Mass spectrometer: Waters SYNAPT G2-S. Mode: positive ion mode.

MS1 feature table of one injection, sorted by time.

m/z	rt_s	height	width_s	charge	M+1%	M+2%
217.118	256	1.5e3	10	-	-	-
148.097	256	1.4e3	10	-	-	-
527.047	256	1.1e3	11	1	34	-
125.070	256	1.1e3	10	-	-	-
172.096	256	1.1e3	11	-	-	-
202.052	256	1.1e3	12	-	-	-
133.032	256	1.1e3	10	-	-	-
152.070	256	1.1e3	9	-	-	-
243.134	256	1.0e3	10	-	-	-
175.108	256	1.0e3	9	-	-	-
228.098	256	1.0e3	10	-	-	-
130.086	256	9.8e2	9	-	-	-
129.054	256	9.5e2	12	-	-	-
136.061	256	9.0e2	12	-	-	-
285.100	256	8.9e2	4	-	-	-
269.149	256	8.5e2	10	-	-	-
158.060	256	7.6e2	13	-	-	-
213.124	256	7.4e2	8	-	-	-
242.099	256	6.8e2	11	-	-	-
158.081	256	6.7e2	12	-	-	-
110.060	256	6.5e2	27	-	-	-
174.091	256	6.5e2	12	-	-	-
195.138	256	6.5e2	12	-	-	-
259.164	256	6.3e2	8	-	-	-
254.069	256	6.3e2	12	-	-	-
175.148	256	6.1e2	12	-	-	-
265.117	256	6.0e2	8	-	-	-
192.032	256	5.8e2	11	-	-	-
168.066	256	5.7e2	9	-	-	-
133.101	256	5.4e2	13	-	-	-
140.036	256	5.4e2	9	-	-	-
307.125	256	5.4e2	9	-	-	-
178.087	256	5.4e2	10	-	-	-
153.064	256	5.2e2	17	-	-	-
539.020	256	5.2e2	13	-	-	-
112.075	257	2.4e3	11	-	-	-
189.123	257	1.1e3	9	-	-	-
132.065	257	1.0e3	16	-	-	-
231.134	257	9.0e2	8	-	-	-
157.097	257	8.7e2	8	-	-	-
758.226	257	8.4e2	4	-	-	-
156.032	257	8.0e2	11	-	-	-
187.074	257	7.6e2	9	-	-	-
224.113	257	7.5e2	14	-	-	-
156.101	257	6.9e2	11	-	-	-
183.043	257	6.3e2	10	-	-	-
531.073	257	6.1e2	7	-	-	-
789.052	257	5.6e2	13	-	-	-
179.070	257	5.3e2	14	-	-	-
127.025	258	2.0e3	11	-	-	-
210.042	258	8.0e2	12	-	-	-
196.083	258	7.6e2	25	-	-	-
152.034	258	6.3e2	12	-	-	-
562.116	258	6.2e2	7	-	-	-
417.116	258	5.9e2	12	-	-	-
254.102	258	5.9e2	12	-	-	-
235.132	258	5.4e2	13	-	-	-
315.064	258	5.3e2	9	-	-	-
206.102	260	2.2e3	13	-	-	-
209.128	260	1.6e3	11	-	-	-
181.133	260	1.5e3	10	-	-	-
310.128	260	1.2e3	9	-	-	-
307.031	260	1.1e3	12	-	-	-
138.022	260	1.1e3	11	-	-	-
153.138	260	7.8e2	12	-	-	-
122.059	260	7.7e2	16	-	-	-
289.139	260	5.8e2	10	-	-	-
406.061	260	5.7e2	7	-	-	-
135.054	260	5.3e2	11	-	-	-
208.060	260	5.2e2	13	-	-	-
128.017	261	2.9e3	11	-	-	-
150.056	261	2.0e3	21	1	15	-
188.091	261	9.6e2	14	-	-	-
240.159	261	8.9e2	11	-	-	-
154.050	261	8.4e2	13	-	-	-
144.065	261	8.3e2	28	-	-	-
463.086	261	7.9e2	11	-	-	-
130.050	261	7.0e2	8	-	-	-
287.055	261	6.9e2	14	-	-	-
283.140	261	6.2e2	10	-	-	-
170.081	261	5.5e2	28	-	-	-
281.047	261	5.4e2	12	-	-	-
276.143	261	5.3e2	8	-	-	-
656.092	261	5.2e2	10	-	-	-
139.050	262	2.0e3	8	-	-	-
689.087	262	1.4e3	3	1	71	-
814.100	262	1.4e3	7	1	72	-
477.101	262	1.1e3	11	-	-	-
123.044	262	8.2e2	13	-	-	-
511.051	262	7.8e2	11	-	-	-
215.118	262	7.8e2	13	-	-	-
301.070	262	7.7e2	12	-	-	-
626.580	262	7.5e2	6	1	55	-
759.605	262	7.4e2	6	1	61	-
435.126	262	6.7e2	20	-	-	-
803.127	262	5.5e2	4	-	-	-
164.070	263	2.9e3	11	1	14	-
751.593	263	1.8e3	7	1	61	-
433.113	263	1.5e3	8	1	23	-
398.030	263	1.1e3	11	-	-	-
558.124	263	1.1e3	10	-	-	-
273.075	263	8.7e2	11	-	-	-
121.040	263	8.1e2	10	-	-	-
163.039	263	7.6e2	8	-	-	-
127.020	263	7.0e2	10	-	-	-
523.046	263	6.9e2	13	-	-	-
243.113	263	6.8e2	14	-	-	-
270.192	263	6.6e2	4	-	-	-
241.071	263	6.5e2	6	-	-	-
414.005	263	6.2e2	13	-	-	-
536.164	263	6.2e2	13	-	-	-
187.124	263	5.8e2	24	-	-	-
228.052	263	5.3e2	15	-	-	-
183.112	264	2.6e3	8	-	-	-
116.107	264	2.5e3	4	-	-	-
226.144	264	1.5e3	19	-	-	-
326.086	264	1.5e3	17	1	23	-
227.139	264	8.1e2	7	-	-	-
165.102	264	6.3e2	4	-	-	-
179.005	265	2.4e3	5	-	-	-
610.182	265	1.4e3	23	-	-	-
148.004	265	5.8e2	10	-	-	-
332.133	266	2.8e3	11	1	20	-
100.076	266	1.3e3	4	-	-	-
159.120	266	8.0e2	14	-	-	-
225.123	266	6.8e2	5	-	-	-
218.138	267	1.7e3	5	-	-	-
305.302	267	1.2e3	16	-	-	-
133.076	268	1.6e3	16	-	-	-
159.113	268	1.1e3	6	-	-	-
157.060	268	9.4e2	19	-	-	-
120.102	268	8.4e2	5	-	-	-
615.401	268	7.2e2	12	-	-	-
275.121	268	6.1e2	5	-	-	-
169.097	268	5.3e2	12	-	-	-
773.237	269	9.2e2	3	-	-	-
698.213	269	8.7e2	3	-	-	-
699.218	269	7.6e2	3	-	-	-
287.159	269	6.4e2	13	-	-	-
314.124	269	5.6e2	12	-	-	-
211.108	270	2.8e3	4	-	-	-
114.091	270	2.1e3	4	-	-	-
240.268	270	1.5e3	19	1	26	-
168.149	270	1.2e3	5	-	-	-
268.299	270	1.2e3	17	1	26	-
550.627	270	7.6e2	15	-	-	-
111.055	270	5.8e2	18	-	-	-
458.471	271	2.7e3	19	1	37	-
284.331	271	1.4e3	17	1	22	-
428.188	271	1.2e3	11	1	27	-
211.143	271	7.5e2	5	-	-	-
212.103	272	2.9e3	12	1	14	-
174.112	272	1.9e3	12	1	18	-
486.502	272	1.9e3	18	1	42	-
758.219	272	1.8e3	11	1	70	63
149.021	272	1.5e3	11	-	-	-
183.112	272	1.2e3	4	-	-	-
759.212	272	9.5e2	8	-	-	-
834.238	272	8.7e2	12	-	-	-
305.184	272	8.0e2	11	-	-	-
467.161	272	6.5e2	8	-	-	-
283.122	272	5.9e2	8	-	-	-
685.202	273	1.4e3	11	-	-	-
124.087	273	1.3e3	12	-	-	-
241.154	273	1.2e3	11	1	20	-
305.186	273	1.0e3	7	-	-	-
100.075	273	8.9e2	6	-	-	-
206.117	273	8.9e2	9	-	-	-
182.190	273	6.2e2	17	-	-	-
307.201	273	6.0e2	7	-	-	-
134.096	273	5.9e2	20	-	-	-
197.128	273	5.3e2	19	-	-	-
239.139	275	1.6e3	14	-	-	-
231.190	275	1.1e3	4	-	-	-
833.242	275	9.9e2	11	-	-	-
186.112	275	9.0e2	5	-	-	-
124.112	275	7.8e2	4	-	-	-
347.034	275	7.0e2	11	-	-	-
166.098	275	6.0e2	12	-	-	-
832.239	276	1.1e3	11	-	-	-
686.199	276	1.0e3	12	-	-	-
227.138	276	5.3e2	9	-	-	-
141.066	277	1.9e3	12	-	-	-
216.171	277	1.1e3	4	-	-	-
319.202	277	8.9e2	7	-	-	-
245.149	277	6.7e2	10	-	-	-
275.103	277	6.1e2	5	-	-	-
160.037	278	2.6e3	8	1	14	-
116.047	278	1.7e3	8	-	-	-
238.093	278	1.4e3	5	-	-	-
262.164	278	9.4e2	8	-	-	-
237.159	278	8.6e2	4	-	-	-
133.032	278	8.4e2	12	-	-	-
136.039	278	7.3e2	12	-	-	-
220.082	278	7.2e2	7	-	-	-
120.044	278	6.1e2	7	-	-	-
204.123	279	2.3e3	5	1	12	-
363.008	279	2.0e3	4	-	-	-
182.080	279	7.3e2	9	-	-	-
251.137	279	5.4e2	8	-	-	-
182.058	280	2.7e3	5	-	-	-
444.162	280	1.7e3	17	1	19	-
164.995	280	9.0e2	5	-	-	-
705.131	280	7.8e2	5	-	-	-
225.123	280	6.0e2	6	-	-	-
364.902	280	5.9e2	3	-	-	-
483.134	280	5.8e2	19	-	-	-
198.053	281	1.9e3	7	-	-	-
779.149	281	8.3e2	5	1	77	76
715.853	282	2.9e3	5	1	22	76
617.876	282	2.2e3	5	1	20	42
512.874	282	1.9e3	7	-	-	-
666.758	282	1.9e3	12	1	16	-
421.923	282	1.7e3	4	-	-	-
316.920	282	1.6e3	7	-	-	-
323.947	282	1.4e3	5	-	-	-
392.906	282	1.4e3	6	-	-	-
203.931	282	1.2e3	8	-	-	-
404.998	282	8.5e2	6	-	-	-
218.943	282	8.4e2	6	-	-	-
574.934	282	8.1e2	6	-	-	-
708.828	282	7.9e2	16	-	-	-
519.900	282	6.4e2	5	-	-	-
772.888	282	6.1e2	11	-	-	-
325.944	282	5.7e2	4	-	-	-
216.978	282	5.7e2	12	-	-	-
672.911	282	5.7e2	5	-	-	-
764.736	283	1.7e3	17	1	22	78
770.890	283	1.4e3	8	-	-	-
602.777	283	1.2e3	11	-	-	-
568.783	283	1.2e3	7	-	-	-
798.726	283	9.4e2	16	-	-	-
800.725	283	9.4e2	5	-	-	-
806.804	283	9.2e2	7	-	-	-
612.849	283	8.5e2	7	-	-	-
662.790	283	7.2e2	15	-	-	-
813.830	283	7.1e2	4	1	31	60
791.789	283	5.8e2	13	-	-	-
760.765	283	5.7e2	7	-	-	-
808.797	283	5.5e2	5	-	-	-
570.780	283	5.4e2	6	-	-	-
610.851	284	2.0e3	7	-	-	-
612.808	284	2.0e3	16	1	13	59
318.878	284	9.3e2	15	-	-	-
414.897	284	8.8e2	10	-	-	-
372.829	284	7.0e2	18	-	-	-
702.747	284	6.0e2	7	-	-	-
811.748	284	5.9e2	12	1	71	-
514.832	285	1.8e3	15	-	-	-
504.801	285	8.1e2	9	-	-	-
692.822	285	7.2e2	17	-	-	-
514.872	285	6.1e2	12	-	-	-
694.819	285	5.5e2	10	-	-	-
296.029	285	5.2e2	6	-	-	-
482.118	288	2.1e3	13	1	17	-
140.937	288	9.2e2	13	-	-	-
808.761	288	7.8e2	13	-	-	-
762.769	288	5.2e2	8	-	-	-
827.776	289	2.1e3	11	-	-	-
516.829	289	9.3e2	9	-	-	-
828.774	293	2.5e3	11	-	-	-
495.865	295	2.5e3	5	1	7	38
346.879	295	2.2e3	5	-	-	-
296.030	295	1.7e3	4	-	-	-
668.757	295	1.1e3	4	-	-	-
789.795	295	9.8e2	5	-	-	-
308.923	295	8.6e2	4	-	-	-
470.806	295	7.7e2	8	-	-	-
490.883	295	7.2e2	4	-	-	-
486.837	295	6.4e2	7	-	-	-
784.815	295	5.2e2	19	-	-	-
604.777	295	5.2e2	9	-	-	-
397.887	296	2.9e3	5	-	-	-
392.906	296	2.9e3	6	-	-	-
178.874	296	1.3e3	6	-	-	-
294.929	296	1.1e3	8	-	-	-
218.943	296	9.6e2	8	-	-	-
399.885	296	9.3e2	7	-	-	-
695.815	296	9.2e2	4	-	-	-
394.905	296	7.4e2	9	-	-	-
237.988	296	6.3e2	5	-	-	-
588.862	296	6.0e2	5	-	-	-
193.998	296	5.6e2	7	-	-	-
301.908	297	1.2e3	6	-	-	-
307.046	297	1.1e3	4	-	-	-
271.060	297	1.1e3	4	-	-	-
179.983	297	8.9e2	11	-	-	-
756.813	297	7.7e2	4	-	-	-
255.003	297	7.4e2	12	-	-	-
465.092	297	7.2e2	6	1	27	-
257.993	297	6.7e2	10	-	-	-
462.882	299	5.6e2	4	-	-	-
182.058	300	2.8e3	11	1	14	12
779.149	300	1.6e3	15	-	-	-
268.300	300	6.9e2	18	-	-	-
706.132	300	5.8e2	6	-	-	-
212.069	301	2.3e3	8	-	-	-
174.112	301	8.3e2	7	-	-	-
262.042	301	5.4e2	7	-	-	-
279.110	302	1.1e3	10	-	-	-
293.030	302	8.7e2	11	-	-	-
264.999	303	2.3e3	14	-	-	-
239.139	303	1.3e3	5	-	-	-
439.170	303	5.9e2	13	-	-	-
707.128	303	5.3e2	15	-	-	-
199.108	304	2.2e3	5	-	-	-
514.533	304	1.9e3	19	-	-	-
240.269	304	1.4e3	18	1	15	-
781.149	304	1.2e3	14	-	-	-
486.503	304	1.2e3	18	-	-	-
137.071	304	7.9e2	12	-	-	-
242.079	304	7.1e2	11	-	-	-
550.627	304	6.4e2	22	-	-	-
690.842	304	6.3e2	13	-	-	-
375.100	304	5.4e2	14	-	-	-
304.300	305	2.7e3	18	1	26	-
458.471	305	1.8e3	19	-	-	-
212.079	305	1.2e3	6	-	-	-
832.241	305	6.9e2	20	1	39	-
487.504	305	6.5e2	11	-	-	-
182.080	305	6.5e2	9	-	-	-
279.094	305	5.4e2	23	-	-	-
271.059	306	1.4e3	7	-	-	-
780.149	306	1.3e3	16	-	-	-
249.025	306	5.8e2	7	-	-	-
262.165	307	2.7e3	6	-	-	-
348.930	307	1.6e3	12	-	-	-
705.131	307	8.2e2	17	-	-	-
262.039	307	6.6e2	11	-	-	-
227.129	307	6.1e2	9	-	-	-
363.095	307	5.8e2	7	-	-	-
427.135	308	2.4e3	9	1	21	11
228.145	308	1.6e3	5	-	-	-
684.201	308	9.6e2	20	1	68	-
527.873	308	8.7e2	14	-	-	-
674.869	308	8.7e2	9	-	-	-
758.220	308	8.5e2	18	-	-	-
459.475	308	7.8e2	14	-	-	-
128.018	308	6.7e2	13	-	-	-
136.076	308	6.6e2	16	-	-	-
489.915	308	6.4e2	9	-	-	-
433.112	308	6.4e2	5	-	-	-
610.182	308	6.2e2	15	-	-	-
138.054	308	5.5e2	10	-	-	-
213.098	309	1.9e3	5	-	-	-
205.998	309	9.6e2	15	-	-	-
104.070	309	8.8e2	9	-	-	-
284.331	309	7.9e2	18	-	-	-
362.368	309	7.8e2	18	-	-	-
511.903	309	7.2e2	12	-	-	-
293.063	309	6.4e2	11	-	-	-
157.097	309	5.7e2	10	-	-	-
325.138	311	1.5e3	11	1	20	-
227.043	311	9.6e2	10	-	-	-
163.969	311	9.1e2	11	-	-	-
451.962	311	8.4e2	9	-	-	-
511.897	311	7.7e2	12	-	-	-
212.103	311	6.9e2	9	-	-	-
162.056	311	6.3e2	4	-	-	-
181.133	311	5.8e2	4	-	-	-
206.104	311	5.6e2	4	-	-	-
162.112	311	5.3e2	9	-	-	-
241.154	312	2.6e3	15	-	-	-
108.011	312	2.0e3	14	-	-	-
414.004	312	1.4e3	8	-	-	-
204.135	312	1.4e3	8	-	-	-
166.072	312	9.0e2	6	-	-	-
539.020	312	8.5e2	8	-	-	-
285.155	312	8.5e2	11	-	-	-
759.218	312	7.9e2	11	-	-	-
163.978	312	7.5e2	7	-	-	-
253.130	312	5.8e2	6	-	-	-
127.039	313	1.0e3	12	-	-	-
288.988	313	9.6e2	9	-	-	-
141.066	313	8.8e2	7	-	-	-
760.220	313	6.4e2	14	1	48	-
686.197	313	6.0e2	16	-	-	-
337.089	313	5.4e2	7	-	-	-
270.085	313	5.2e2	8	-	-	-
311.160	314	1.8e3	6	-	-	-
313.126	314	5.8e2	5	-	-	-
469.052	314	5.7e2	6	-	-	-
130.050	315	1.1e3	16	-	-	-
705.379	315	8.8e2	6	1	40	-
431.096	315	8.7e2	6	-	-	-
255.065	315	8.2e2	6	-	-	-
495.925	315	5.3e2	10	-	-	-
249.024	316	1.6e3	5	-	-	-
196.105	316	6.7e2	11	-	-	-
148.004	316	6.6e2	4	-	-	-
261.082	317	1.9e3	4	-	-	-
349.965	317	1.7e3	3	-	-	-
513.971	317	8.5e2	4	-	-	-
239.100	317	8.3e2	3	-	-	-
218.087	317	8.1e2	7	-	-	-
546.955	317	7.3e2	4	-	-	-
300.945	317	6.9e2	4	-	-	-
643.066	318	1.8e3	4	-	-	-
262.981	318	1.7e3	8	-	-	-
397.056	318	1.7e3	5	-	-	-
